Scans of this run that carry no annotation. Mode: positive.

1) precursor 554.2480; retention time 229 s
{"mz": [554.244, 148.003, 518.222, 411.244, 229.149, 477.321, 536.241, 429.262, 409.217, 203.087, 157.095, 271.170, 500.190, 519.225, 534.251, 271.198, 427.236, 383.225], "intensity": [1.000, 0.339, 0.259, 0.133, 0.131, 0.120, 0.108, 0.091, 0.090, 0.087, 0.082, 0.081, 0.076, 0.076, 0.074, 0.073, 0.072, 0.070]}

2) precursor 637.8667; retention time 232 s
{"mz": [227.175, 199.182, 326.242, 199.151, 171.152, 228.181, 136.076, 425.308, 263.138, 489.305, 362.195, 200.181, 312.231, 327.250, 214.165, 175.118, 328.242, 387.202], "intensity": [1.000, 0.607, 0.292, 0.242, 0.169, 0.137, 0.130, 0.101, 0.097, 0.090, 0.071, 0.070, 0.057, 0.056, 0.054, 0.054, 0.049, 0.047]}

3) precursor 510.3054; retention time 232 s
{"mz": [333.076, 334.077, 299.237, 281.225, 316.266, 334.268, 298.253, 300.240, 135.113], "intensity": [1.000, 0.226, 0.124, 0.082, 0.077, 0.069, 0.056, 0.040, 0.031]}

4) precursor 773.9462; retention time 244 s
{"mz": [462.266, 480.277, 463.270, 498.287, 337.251, 481.280, 516.298, 499.290, 464.267, 482.277, 338.255, 517.300], "intensity": [1.000, 0.430, 0.297, 0.290, 0.147, 0.130, 0.112, 0.086, 0.086, 0.040, 0.036, 0.034]}

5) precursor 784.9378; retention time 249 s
{"mz": [538.279, 462.265, 480.276, 539.283, 463.271, 520.269, 498.288, 337.249, 481.280, 464.266, 502.256, 413.265, 516.297, 540.281, 499.284, 521.274, 395.257, 338.253], "intensity": [1.000, 0.863, 0.325, 0.293, 0.281, 0.213, 0.208, 0.166, 0.100, 0.096, 0.091, 0.081, 0.072, 0.070, 0.060, 0.058, 0.040, 0.037]}

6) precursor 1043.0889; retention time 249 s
{"mz": [538.281, 498.287, 462.266, 480.276, 1031.594, 516.298, 1032.598, 539.284, 499.292, 463.270, 1033.594, 481.278, 517.298, 540.287, 500.288, 482.278, 1034.592, 520.270], "intensity": [1.000, 0.868, 0.809, 0.768, 0.650, 0.644, 0.367, 0.297, 0.273, 0.268, 0.225, 0.225, 0.154, 0.109, 0.097, 0.082, 0.078, 0.075]}

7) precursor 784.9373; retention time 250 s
{"mz": [538.280, 462.266, 480.278, 463.270, 539.282, 520.271, 498.289, 337.250, 481.283, 502.262, 464.271, 413.267, 516.303, 521.276, 540.282, 499.289, 395.258, 484.250], "intensity": [1.000, 0.857, 0.312, 0.294, 0.267, 0.191, 0.188, 0.151, 0.110, 0.102, 0.090, 0.082, 0.078, 0.076, 0.074, 0.068, 0.059, 0.041]}

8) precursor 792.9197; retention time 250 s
{"mz": [462.267, 480.277, 463.270, 538.278, 337.254, 498.289, 464.272, 481.278, 500.214, 501.228, 554.252, 338.257, 516.289, 499.283, 463.199, 518.226, 539.289], "intensity": [1.000, 0.300, 0.256, 0.167, 0.160, 0.124, 0.109, 0.108, 0.101, 0.059, 0.057, 0.057, 0.047, 0.038, 0.038, 0.036, 0.032]}

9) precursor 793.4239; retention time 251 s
{"mz": [462.264, 480.271, 463.271, 538.278, 337.251, 498.282, 500.212, 481.279, 554.247, 464.266, 539.282, 338.254, 516.295, 518.227, 560.265, 520.272, 480.209, 482.278], "intensity": [1.000, 0.354, 0.256, 0.216, 0.193, 0.169, 0.156, 0.105, 0.104, 0.084, 0.074, 0.069, 0.061, 0.057, 0.048, 0.040, 0.037, 0.037]}

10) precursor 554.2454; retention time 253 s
{"mz": [554.246, 536.237, 537.242, 518.221, 536.157, 538.244, 538.204, 163.972, 484.237, 519.224, 169.142, 500.192, 413.260, 462.272, 430.227, 124.046, 535.788, 131.089], "intensity": [1.000, 0.134, 0.045, 0.037, 0.013, 0.013, 0.012, 0.010, 0.010, 0.010, 0.009, 0.009, 0.008, 0.008, 0.008, 0.008, 0.008, 0.008]}

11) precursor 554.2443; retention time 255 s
{"mz": [554.245, 536.241, 537.237, 518.228, 500.205, 537.193, 519.220, 520.226, 536.153, 538.235, 502.266, 184.070, 174.063, 377.232, 202.048, 158.111, 429.234, 361.254], "intensity": [1.000, 0.118, 0.043, 0.042, 0.023, 0.020, 0.016, 0.016, 0.014, 0.012, 0.011, 0.009, 0.007, 0.007, 0.007, 0.007, 0.007, 0.007]}

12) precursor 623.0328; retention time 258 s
{"mz": [540.006, 623.031, 477.990, 558.018, 393.972, 475.994, 455.987, 413.977, 415.972, 541.009, 331.954, 351.961, 289.945, 457.984, 478.991, 269.940, 290.929, 373.969], "intensity": [1.000, 0.915, 0.420, 0.318, 0.253, 0.221, 0.191, 0.148, 0.139, 0.126, 0.116, 0.094, 0.070, 0.067, 0.054, 0.054, 0.049, 0.044]}

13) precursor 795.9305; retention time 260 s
{"mz": [462.266, 538.280, 463.274, 480.278, 337.251, 520.262, 539.283, 560.261, 498.294, 481.279, 500.212, 464.270, 502.248, 554.235, 540.274, 338.252, 501.225, 413.263], "intensity": [1.000, 0.766, 0.413, 0.394, 0.283, 0.182, 0.181, 0.168, 0.163, 0.145, 0.135, 0.120, 0.098, 0.091, 0.083, 0.079, 0.076, 0.074]}

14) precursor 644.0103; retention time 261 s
{"mz": [554.251, 465.280, 555.243, 466.292, 465.203, 554.153, 572.252, 556.251, 641.304, 467.291, 555.195, 462.266, 215.096, 107.044, 337.246, 642.305, 644.009, 258.140], "intensity": [1.000, 0.793, 0.271, 0.164, 0.139, 0.125, 0.123, 0.119, 0.119, 0.091, 0.088, 0.076, 0.068, 0.066, 0.066, 0.062, 0.060, 0.057]}

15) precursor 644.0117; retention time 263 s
{"mz": [554.245, 555.254, 465.273, 644.017, 556.255, 466.291, 572.256, 555.215, 557.238, 337.246, 425.174, 412.161, 292.160, 397.324, 112.075, 554.054, 555.173, 462.260], "intensity": [1.000, 0.277, 0.163, 0.144, 0.140, 0.131, 0.115, 0.101, 0.092, 0.071, 0.066, 0.063, 0.056, 0.056, 0.053, 0.052, 0.051, 0.048]}

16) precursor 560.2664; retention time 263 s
{"mz": [560.260, 554.255, 506.229, 524.243, 504.218, 558.228, 555.256, 209.130, 507.232, 524.205, 552.208, 337.254, 319.247, 213.168, 542.231, 174.145, 500.189, 516.168], "intensity": [1.000, 0.099, 0.077, 0.071, 0.062, 0.057, 0.048, 0.043, 0.040, 0.036, 0.034, 0.032, 0.029, 0.029, 0.028, 0.027, 0.026, 0.025]}

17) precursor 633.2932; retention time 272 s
{"mz": [535.324, 536.329, 553.333, 537.315, 535.232, 536.269, 554.314, 536.207, 554.355, 535.157, 171.117, 570.654, 459.346, 611.254, 333.134, 571.232, 553.276, 554.232], "intensity": [1.000, 0.299, 0.224, 0.148, 0.123, 0.102, 0.079, 0.054, 0.051, 0.050, 0.047, 0.047, 0.046, 0.043, 0.040, 0.040, 0.040, 0.039]}

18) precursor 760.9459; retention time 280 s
{"mz": [464.281, 522.285, 465.285, 523.286, 504.275, 482.292, 500.299, 466.284, 505.276, 397.270, 486.265, 524.281, 339.264, 483.301, 501.305, 506.274, 487.270], "intensity": [1.000, 0.903, 0.325, 0.267, 0.244, 0.170, 0.146, 0.099, 0.096, 0.087, 0.081, 0.073, 0.065, 0.053, 0.041, 0.038, 0.034]}

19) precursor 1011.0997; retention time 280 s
{"mz": [522.284, 464.281, 500.303, 482.291, 523.290, 465.286, 501.308, 999.600, 483.296, 524.286, 502.306, 1000.601, 504.275, 466.282, 462.265, 480.275, 1001.606, 484.294], "intensity": [1.000, 0.973, 0.841, 0.516, 0.308, 0.294, 0.232, 0.143, 0.141, 0.100, 0.092, 0.091, 0.082, 0.081, 0.065, 0.059, 0.042, 0.042]}

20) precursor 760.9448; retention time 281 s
{"mz": [464.283, 522.284, 465.285, 504.274, 523.288, 482.293, 500.299, 466.280, 397.273, 505.280, 486.265, 339.266, 524.284, 483.298, 501.306], "intensity": [1.000, 0.765, 0.331, 0.271, 0.236, 0.165, 0.152, 0.092, 0.080, 0.075, 0.072, 0.069, 0.057, 0.045, 0.041]}

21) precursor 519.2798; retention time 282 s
{"mz": [464.281, 486.262, 148.005, 465.283, 504.270, 397.272, 339.267, 502.231, 466.285, 126.022, 321.253, 215.181, 208.064, 361.247, 462.268, 340.269, 487.262, 503.231], "intensity": [1.000, 0.512, 0.363, 0.313, 0.280, 0.196, 0.188, 0.151, 0.119, 0.083, 0.074, 0.073, 0.067, 0.059, 0.059, 0.053, 0.051, 0.049]}

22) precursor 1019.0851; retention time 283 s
{"mz": [522.286, 464.282, 500.302, 482.293, 465.288, 523.290, 501.305, 483.295, 462.264, 466.285, 498.285, 480.272, 504.278, 999.604, 502.306, 524.289, 463.268, 484.296], "intensity": [1.000, 0.778, 0.630, 0.403, 0.283, 0.227, 0.226, 0.134, 0.110, 0.094, 0.090, 0.078, 0.077, 0.063, 0.060, 0.049, 0.048, 0.042]}

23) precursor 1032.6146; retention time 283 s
{"mz": [464.282, 465.284, 500.304, 482.291, 466.282, 501.308, 522.284, 483.298, 339.266, 965.520, 484.292], "intensity": [1.000, 0.260, 0.258, 0.229, 0.089, 0.077, 0.069, 0.066, 0.038, 0.033, 0.032]}

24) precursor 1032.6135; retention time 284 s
{"mz": [464.282, 465.285, 482.292, 500.303, 501.309, 466.284, 483.292, 522.289, 339.270, 965.510, 504.280], "intensity": [1.000, 0.278, 0.222, 0.214, 0.081, 0.078, 0.065, 0.061, 0.040, 0.037, 0.031]}

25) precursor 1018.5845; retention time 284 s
{"mz": [522.285, 464.281, 500.303, 482.293, 465.285, 501.308, 523.288, 462.269, 480.277, 483.296, 498.286, 504.274, 999.609, 516.298, 466.285, 502.304, 544.269, 481.288], "intensity": [1.000, 0.841, 0.540, 0.365, 0.265, 0.217, 0.202, 0.111, 0.106, 0.106, 0.086, 0.085, 0.071, 0.067, 0.063, 0.050, 0.045, 0.044]}

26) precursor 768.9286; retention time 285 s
{"mz": [464.282, 465.284, 482.290, 522.292, 544.264, 500.295, 504.282, 466.288, 339.265, 502.233, 523.277, 483.297, 397.263, 538.266], "intensity": [1.000, 0.347, 0.188, 0.176, 0.098, 0.086, 0.077, 0.074, 0.074, 0.046, 0.038, 0.034, 0.033, 0.031]}

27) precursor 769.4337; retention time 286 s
{"mz": [464.281, 465.286, 522.287, 482.293, 544.270, 466.284, 500.303, 504.280, 339.265, 523.294, 483.298, 464.181, 486.264, 502.237, 397.274, 545.272, 505.277, 340.275], "intensity": [1.000, 0.263, 0.236, 0.121, 0.120, 0.089, 0.077, 0.071, 0.057, 0.053, 0.050, 0.049, 0.047, 0.045, 0.038, 0.035, 0.034, 0.034]}

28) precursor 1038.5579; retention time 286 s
{"mz": [464.282, 465.288, 522.284, 965.504, 466.283, 966.514, 482.289, 544.276, 500.305, 504.277, 1038.558, 483.298, 523.295, 538.255, 502.230, 501.304, 967.504, 983.526], "intensity": [1.000, 0.608, 0.505, 0.478, 0.437, 0.295, 0.269, 0.268, 0.236, 0.224, 0.221, 0.187, 0.186, 0.175, 0.173, 0.165, 0.156, 0.155]}

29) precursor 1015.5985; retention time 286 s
{"mz": [464.281, 500.301, 522.286, 482.292, 465.286, 501.304, 483.297, 462.269, 480.275, 498.285, 523.290, 502.306, 466.278, 516.300, 524.284, 999.595, 463.268, 484.298], "intensity": [1.000, 0.604, 0.469, 0.422, 0.340, 0.224, 0.177, 0.176, 0.142, 0.130, 0.126, 0.115, 0.094, 0.088, 0.080, 0.066, 0.058, 0.056]}

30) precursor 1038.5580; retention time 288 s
{"mz": [464.282, 522.285, 465.287, 965.509, 544.271, 466.285, 966.519, 502.232, 500.303, 523.289, 482.295, 483.295, 1038.567, 504.274, 501.311, 967.521, 538.271, 339.274], "intensity": [1.000, 0.585, 0.465, 0.425, 0.274, 0.233, 0.229, 0.209, 0.200, 0.197, 0.179, 0.135, 0.133, 0.129, 0.129, 0.117, 0.115, 0.084]}

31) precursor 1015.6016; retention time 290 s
{"mz": [464.280, 500.302, 482.294, 465.289, 522.288, 498.285, 480.278, 501.309, 462.270, 483.296, 523.289, 516.292, 463.269, 466.283, 482.222, 499.293, 502.307, 481.286], "intensity": [1.000, 0.904, 0.512, 0.383, 0.365, 0.268, 0.242, 0.224, 0.209, 0.170, 0.132, 0.112, 0.106, 0.105, 0.081, 0.080, 0.079, 0.077]}

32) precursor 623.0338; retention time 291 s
{"mz": [623.031, 540.006, 477.990, 558.016, 393.969, 475.994, 455.987, 413.978, 415.973, 331.953, 351.959, 541.012, 457.987, 478.988, 289.942, 395.965, 353.956, 373.959], "intensity": [1.000, 0.993, 0.423, 0.359, 0.253, 0.244, 0.217, 0.140, 0.130, 0.109, 0.102, 0.097, 0.077, 0.073, 0.070, 0.056, 0.053, 0.052]}

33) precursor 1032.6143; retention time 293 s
{"mz": [464.282, 465.287, 500.305, 482.294, 501.306, 466.281, 483.294, 502.300], "intensity": [1.000, 0.317, 0.310, 0.273, 0.077, 0.072, 0.069, 0.031]}

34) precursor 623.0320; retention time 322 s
{"mz": [540.006, 623.034, 477.990, 558.019, 393.970, 455.990, 475.993, 413.978, 331.954, 541.012, 415.974, 289.946, 351.958, 457.981, 333.954, 478.980, 395.965, 373.963], "intensity": [1.000, 0.929, 0.396, 0.386, 0.229, 0.226, 0.214, 0.176, 0.153, 0.149, 0.124, 0.104, 0.073, 0.071, 0.056, 0.055, 0.052, 0.046]}

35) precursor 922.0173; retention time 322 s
{"mz": [922.018, 473.323, 474.324, 441.338, 789.964, 282.283, 678.002, 475.328, 415.303, 560.206, 400.248, 383.337, 406.261, 416.265, 398.326, 475.260, 860.193, 400.797], "intensity": [1.000, 0.272, 0.071, 0.041, 0.033, 0.032, 0.023, 0.023, 0.020, 0.018, 0.017, 0.017, 0.016, 0.015, 0.015, 0.015, 0.014, 0.014]}

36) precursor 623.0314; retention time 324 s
{"mz": [623.034, 540.007, 477.988, 558.019, 455.989, 393.970, 475.991, 413.971, 415.969, 541.012, 331.956, 351.958, 353.958, 289.945, 373.964, 478.979, 395.973, 559.016], "intensity": [1.000, 0.969, 0.400, 0.327, 0.210, 0.207, 0.204, 0.148, 0.142, 0.122, 0.118, 0.082, 0.071, 0.059, 0.052, 0.051, 0.048, 0.048]}

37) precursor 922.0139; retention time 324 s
{"mz": [922.011, 282.278, 283.281, 252.270, 789.988, 437.194, 300.280, 284.288, 677.990, 437.161, 561.289, 282.215, 565.938, 678.967, 441.331, 385.243, 409.354, 260.133], "intensity": [1.000, 0.406, 0.093, 0.055, 0.037, 0.031, 0.027, 0.026, 0.022, 0.022, 0.022, 0.021, 0.019, 0.017, 0.016, 0.016, 0.016, 0.015]}

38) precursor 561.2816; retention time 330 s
{"mz": [561.279, 142.938, 441.340, 559.265, 459.345, 144.928, 463.303, 365.316, 160.949, 367.334], "intensity": [1.000, 0.765, 0.121, 0.039, 0.037, 0.036, 0.034, 0.029, 0.025, 0.025]}

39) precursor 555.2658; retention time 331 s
{"mz": [555.264, 537.257, 519.245, 475.312, 145.086, 457.306, 553.262, 441.342, 161.134, 538.274, 539.240, 473.322, 159.091, 473.361, 537.216, 135.114, 412.270, 241.170], "intensity": [1.000, 0.091, 0.084, 0.065, 0.060, 0.059, 0.057, 0.054, 0.053, 0.053, 0.053, 0.053, 0.049, 0.048, 0.041, 0.038, 0.037, 0.035]}

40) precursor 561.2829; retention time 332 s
{"mz": [561.284, 142.940, 441.332, 559.260, 215.177, 505.226, 368.333, 413.218, 144.936, 149.139, 367.332, 227.182, 160.935, 529.198, 161.133, 459.326, 461.225, 154.127], "intensity": [1.000, 0.687, 0.119, 0.056, 0.047, 0.038, 0.036, 0.033, 0.033, 0.030, 0.028, 0.027, 0.027, 0.027, 0.026, 0.026, 0.026, 0.026]}

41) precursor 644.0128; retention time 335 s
{"mz": [641.362, 642.370, 465.334, 466.340, 199.022, 555.274, 573.287, 466.296, 217.033, 555.218, 642.283, 163.000, 171.071, 421.339, 181.008, 556.276, 469.325, 483.330], "intensity": [1.000, 0.681, 0.504, 0.266, 0.243, 0.201, 0.135, 0.098, 0.088, 0.085, 0.070, 0.063, 0.059, 0.057, 0.056, 0.056, 0.054, 0.053]}

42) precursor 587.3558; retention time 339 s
{"mz": [587.351, 203.142, 243.174, 411.323, 255.180, 412.323, 217.159, 203.096, 175.154, 393.316, 218.162, 189.132, 437.254, 395.311, 177.165, 205.162, 211.152, 311.235], "intensity": [1.000, 0.685, 0.396, 0.262, 0.132, 0.118, 0.108, 0.102, 0.090, 0.083, 0.071, 0.070, 0.069, 0.068, 0.067, 0.061, 0.060, 0.055]}

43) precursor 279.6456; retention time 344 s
{"mz": [184.072, 240.096, 104.102, 228.978, 216.978, 190.968, 125.002, 246.981, 154.945, 109.104, 181.029, 228.944, 166.065, 149.010, 258.036, 209.067, 198.973, 159.113], "intensity": [1.000, 0.405, 0.269, 0.248, 0.226, 0.157, 0.131, 0.107, 0.102, 0.088, 0.084, 0.084, 0.075, 0.074, 0.070, 0.065, 0.063, 0.059]}

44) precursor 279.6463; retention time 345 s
{"mz": [184.074, 228.979, 104.107, 216.979, 240.102, 149.013, 190.965, 124.997, 131.002, 198.969, 112.992, 246.990, 210.968, 154.943, 224.106, 258.042, 167.018, 181.025], "intensity": [1.000, 0.311, 0.290, 0.246, 0.159, 0.153, 0.137, 0.109, 0.091, 0.079, 0.071, 0.065, 0.063, 0.063, 0.060, 0.057, 0.055, 0.052]}

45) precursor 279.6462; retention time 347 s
{"mz": [184.074, 216.978, 104.109, 149.011, 228.978, 190.962, 240.099, 124.998, 136.932, 210.974, 198.968, 258.041, 172.948, 180.954, 167.018, 192.959, 224.109, 131.002], "intensity": [1.000, 0.265, 0.260, 0.151, 0.138, 0.124, 0.107, 0.077, 0.076, 0.073, 0.070, 0.067, 0.065, 0.065, 0.060, 0.049, 0.043, 0.042]}

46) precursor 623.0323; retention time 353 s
{"mz": [540.006, 623.029, 477.989, 558.015, 475.994, 393.970, 455.988, 541.012, 415.966, 413.979, 331.950, 289.947, 351.963, 373.964, 457.987, 291.939, 309.956, 290.926], "intensity": [1.000, 0.862, 0.386, 0.313, 0.239, 0.223, 0.193, 0.145, 0.138, 0.129, 0.127, 0.117, 0.110, 0.072, 0.070, 0.065, 0.058, 0.056]}

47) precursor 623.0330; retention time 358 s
{"mz": [540.007, 623.034, 477.985, 558.014, 475.992, 455.987, 393.969, 415.971, 413.974, 541.006, 331.949, 351.960, 287.948, 291.934, 353.956, 289.942, 329.957, 559.030], "intensity": [1.000, 0.976, 0.410, 0.329, 0.265, 0.217, 0.197, 0.144, 0.140, 0.125, 0.104, 0.100, 0.062, 0.056, 0.055, 0.051, 0.050, 0.046]}

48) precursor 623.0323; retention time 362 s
{"mz": [623.033, 540.004, 477.994, 558.015, 455.989, 475.993, 413.972, 393.970, 331.955, 415.975, 541.006, 457.974, 351.962, 353.957, 289.944, 269.934, 329.958, 291.941], "intensity": [1.000, 0.885, 0.440, 0.392, 0.314, 0.302, 0.235, 0.227, 0.180, 0.136, 0.107, 0.099, 0.088, 0.080, 0.074, 0.074, 0.070, 0.063]}

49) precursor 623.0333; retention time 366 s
{"mz": [540.006, 623.028, 477.991, 558.017, 475.996, 393.969, 415.970, 455.985, 541.015, 413.976, 351.952, 331.948, 289.944, 416.953, 125.991, 478.990, 559.019, 353.958], "intensity": [1.000, 0.847, 0.313, 0.300, 0.197, 0.189, 0.169, 0.161, 0.114, 0.100, 0.093, 0.089, 0.067, 0.065, 0.060, 0.060, 0.057, 0.056]}

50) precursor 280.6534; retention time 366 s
{"mz": [184.073, 228.976, 104.109, 190.960, 216.976, 131.000, 258.049, 254.996, 149.016, 124.998, 181.022, 163.014, 240.095, 210.977, 135.117, 251.986, 167.023, 185.076], "intensity": [1.000, 0.292, 0.256, 0.231, 0.180, 0.155, 0.144, 0.142, 0.132, 0.127, 0.103, 0.097, 0.096, 0.093, 0.088, 0.087, 0.081, 0.079]}

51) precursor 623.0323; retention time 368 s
{"mz": [623.035, 540.007, 477.985, 558.013, 393.968, 455.986, 475.990, 413.975, 541.007, 415.971, 331.952, 351.961, 539.921, 329.952, 289.945, 559.007, 457.982, 287.947], "intensity": [1.000, 0.996, 0.376, 0.299, 0.274, 0.240, 0.238, 0.154, 0.148, 0.141, 0.139, 0.101, 0.100, 0.094, 0.094, 0.082, 0.081, 0.077]}

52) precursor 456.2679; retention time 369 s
{"mz": [456.270, 233.190, 277.210, 121.063, 133.084, 184.076, 221.123, 419.227, 193.129, 166.098, 451.223, 407.210, 360.304, 134.996, 408.202, 453.257, 147.080, 107.069], "intensity": [1.000, 0.275, 0.228, 0.223, 0.194, 0.185, 0.178, 0.159, 0.132, 0.113, 0.110, 0.108, 0.101, 0.098, 0.095, 0.095, 0.090, 0.088]}

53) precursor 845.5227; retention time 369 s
{"mz": [845.527, 133.083, 184.075, 233.190, 177.114, 532.344, 277.208, 104.103, 234.195, 278.215, 210.123, 474.273, 321.210, 235.174, 630.193, 260.210, 544.375, 276.201], "intensity": [1.000, 0.036, 0.024, 0.021, 0.020, 0.017, 0.017, 0.013, 0.013, 0.012, 0.012, 0.012, 0.010, 0.010, 0.009, 0.009, 0.009, 0.009]}

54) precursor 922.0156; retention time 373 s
{"mz": [922.014, 184.076, 198.977, 184.054, 282.288, 453.942, 411.955, 613.221, 337.277, 789.921, 164.922, 304.240, 678.978, 104.085, 338.267, 677.931], "intensity": [1.000, 0.061, 0.042, 0.038, 0.038, 0.035, 0.033, 0.030, 0.028, 0.028, 0.028, 0.028, 0.028, 0.027, 0.026, 0.026]}

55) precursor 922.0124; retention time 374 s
{"mz": [922.018, 789.998, 184.072, 301.140, 553.247, 554.254, 612.192, 321.935, 438.912, 229.162, 486.293], "intensity": [1.000, 0.078, 0.063, 0.051, 0.047, 0.036, 0.030, 0.028, 0.028, 0.027, 0.027]}

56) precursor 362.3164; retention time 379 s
{"mz": [362.315, 126.065, 139.079, 292.296, 184.070, 152.075, 114.065, 124.044, 360.350, 100.110, 147.112, 159.043, 197.115, 185.082], "intensity": [1.000, 0.207, 0.161, 0.118, 0.116, 0.086, 0.075, 0.059, 0.055, 0.050, 0.050, 0.048, 0.048, 0.044]}

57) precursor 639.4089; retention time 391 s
{"mz": [639.405, 184.072, 165.088, 210.977, 203.098, 162.973, 463.325, 166.097, 213.074, 220.087, 553.297], "intensity": [1.000, 0.196, 0.067, 0.052, 0.045, 0.044, 0.044, 0.042, 0.040, 0.040, 0.038]}

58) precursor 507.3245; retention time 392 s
{"mz": [507.327, 184.075, 341.300, 449.234, 461.262, 367.296, 155.007, 189.164, 161.135, 167.978, 490.302, 172.949, 149.062, 175.141, 259.258, 259.117, 191.178], "intensity": [1.000, 0.198, 0.118, 0.073, 0.072, 0.066, 0.064, 0.059, 0.045, 0.045, 0.045, 0.044, 0.040, 0.040, 0.037, 0.034, 0.033]}

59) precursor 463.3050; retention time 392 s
{"mz": [294.313, 463.304, 364.325, 312.321, 365.327, 392.287, 184.080, 294.250, 295.310, 142.068, 199.103, 366.348, 155.008], "intensity": [1.000, 0.541, 0.262, 0.235, 0.102, 0.080, 0.074, 0.056, 0.039, 0.038, 0.032, 0.032, 0.030]}

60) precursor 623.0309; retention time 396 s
{"mz": [623.032, 540.004, 477.992, 558.021, 455.988, 393.968, 475.996, 415.968, 541.009, 413.975, 331.955, 478.974, 289.942, 457.988, 351.959, 353.953, 411.971, 309.949], "intensity": [1.000, 0.965, 0.405, 0.392, 0.274, 0.272, 0.257, 0.194, 0.171, 0.154, 0.142, 0.082, 0.080, 0.078, 0.077, 0.076, 0.063, 0.061]}

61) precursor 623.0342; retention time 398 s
{"mz": [540.006, 623.031, 477.991, 558.015, 475.994, 393.968, 455.985, 413.981, 415.965, 351.955, 331.954, 541.003, 289.945, 352.943, 478.977, 287.951, 457.979, 353.953], "intensity": [1.000, 0.912, 0.377, 0.346, 0.247, 0.191, 0.191, 0.170, 0.129, 0.113, 0.108, 0.098, 0.083, 0.076, 0.071, 0.059, 0.057, 0.054]}

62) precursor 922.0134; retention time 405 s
{"mz": [922.014, 301.133, 302.149, 184.076, 135.002, 128.956, 301.223, 535.937, 302.112, 273.005], "intensity": [1.000, 0.136, 0.087, 0.074, 0.070, 0.036, 0.035, 0.033, 0.032, 0.031]}

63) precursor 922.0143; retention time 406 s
{"mz": [922.012, 301.142, 184.052, 148.000, 168.067, 169.171, 468.911, 304.255, 790.011], "intensity": [1.000, 0.106, 0.038, 0.023, 0.023, 0.021, 0.021, 0.020, 0.020]}

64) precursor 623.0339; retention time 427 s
{"mz": [540.008, 623.034, 477.986, 558.011, 475.993, 455.987, 393.967, 331.952, 413.977, 415.975, 541.008, 351.961, 289.942, 329.961, 395.970, 290.932, 291.943, 333.946], "intensity": [1.000, 0.745, 0.490, 0.242, 0.229, 0.187, 0.171, 0.166, 0.152, 0.151, 0.133, 0.117, 0.092, 0.080, 0.069, 0.065, 0.064, 0.062]}

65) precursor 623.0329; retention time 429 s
{"mz": [540.008, 623.031, 558.016, 477.989, 475.996, 393.971, 455.983, 331.957, 541.008, 413.981, 415.971, 457.981, 333.954, 269.940, 373.965, 351.961, 414.943, 478.999], "intensity": [1.000, 0.944, 0.424, 0.411, 0.342, 0.305, 0.237, 0.198, 0.184, 0.157, 0.123, 0.106, 0.101, 0.084, 0.075, 0.075, 0.073, 0.073]}

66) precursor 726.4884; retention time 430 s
{"mz": [184.073, 373.220, 373.202, 374.213, 185.075, 692.465], "intensity": [1.000, 0.167, 0.150, 0.049, 0.046, 0.034]}

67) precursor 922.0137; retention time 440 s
{"mz": [922.015, 184.070, 375.220, 790.007, 325.197, 301.142, 337.272, 234.119, 162.088, 389.047, 326.231, 292.096], "intensity": [1.000, 0.119, 0.098, 0.059, 0.056, 0.049, 0.042, 0.035, 0.035, 0.034, 0.034, 0.033]}

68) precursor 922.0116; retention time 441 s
{"mz": [922.013, 301.139, 184.080, 325.207, 552.298, 715.632, 373.213, 375.214, 132.989, 138.054, 337.272, 742.451], "intensity": [1.000, 0.055, 0.046, 0.045, 0.042, 0.040, 0.039, 0.037, 0.036, 0.035, 0.035, 0.033]}

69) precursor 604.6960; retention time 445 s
{"mz": [604.695, 525.277, 261.217, 245.195, 602.682, 481.263, 437.230, 602.006, 325.208, 602.340, 133.068, 289.204, 569.319, 133.082, 221.124, 393.212, 570.318, 523.278], "intensity": [1.000, 0.112, 0.104, 0.104, 0.101, 0.089, 0.084, 0.081, 0.081, 0.078, 0.071, 0.070, 0.069, 0.066, 0.051, 0.049, 0.048, 0.048]}

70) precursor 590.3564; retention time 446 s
{"mz": [590.355, 261.218, 569.308, 481.260, 525.286, 245.192, 177.091, 587.666, 221.120, 135.079, 523.267, 159.083, 437.196, 133.087, 161.098, 570.327, 587.994, 289.219], "intensity": [1.000, 0.154, 0.152, 0.148, 0.146, 0.136, 0.093, 0.091, 0.082, 0.074, 0.074, 0.070, 0.068, 0.066, 0.055, 0.053, 0.053, 0.051]}

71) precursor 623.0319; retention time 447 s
{"mz": [623.031, 540.008, 477.988, 558.017, 475.990, 415.975, 541.013, 413.977, 393.971, 331.947, 455.986, 351.962, 353.959, 475.947, 373.968, 289.943, 290.930, 559.021], "intensity": [1.000, 0.967, 0.442, 0.357, 0.264, 0.224, 0.197, 0.191, 0.185, 0.174, 0.150, 0.120, 0.091, 0.069, 0.068, 0.060, 0.058, 0.057]}

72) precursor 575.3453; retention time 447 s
{"mz": [575.347, 261.222, 437.243, 525.291, 481.268, 572.647, 289.212, 569.325, 573.340, 291.231, 572.990, 177.100, 245.190, 393.207, 482.264, 419.245, 133.068, 567.282], "intensity": [1.000, 0.133, 0.129, 0.123, 0.110, 0.090, 0.088, 0.079, 0.066, 0.064, 0.063, 0.062, 0.061, 0.059, 0.055, 0.047, 0.045, 0.044]}

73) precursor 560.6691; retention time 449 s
{"mz": [560.672, 301.207, 302.211, 261.218, 393.204, 437.232, 525.295, 149.097, 558.669, 245.178, 481.259, 558.321, 135.078, 243.121, 175.117, 375.205, 463.263, 158.968], "intensity": [1.000, 0.559, 0.266, 0.212, 0.139, 0.124, 0.120, 0.114, 0.109, 0.100, 0.100, 0.088, 0.087, 0.082, 0.076, 0.074, 0.073, 0.071]}

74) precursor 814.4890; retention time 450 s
{"mz": [814.490, 184.072, 785.487, 133.086, 177.113, 781.448, 812.521, 812.462, 289.216, 135.075, 221.111, 177.087, 261.219, 185.076, 812.571, 810.956, 103.033, 147.067], "intensity": [1.000, 0.604, 0.139, 0.119, 0.099, 0.087, 0.083, 0.076, 0.074, 0.065, 0.063, 0.062, 0.058, 0.056, 0.055, 0.052, 0.051, 0.049]}

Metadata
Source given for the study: animalia
Mass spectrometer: maXis
Preparation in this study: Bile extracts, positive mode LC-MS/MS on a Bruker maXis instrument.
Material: bile
Method: positive mode LC-MS/MS, maXis
Project: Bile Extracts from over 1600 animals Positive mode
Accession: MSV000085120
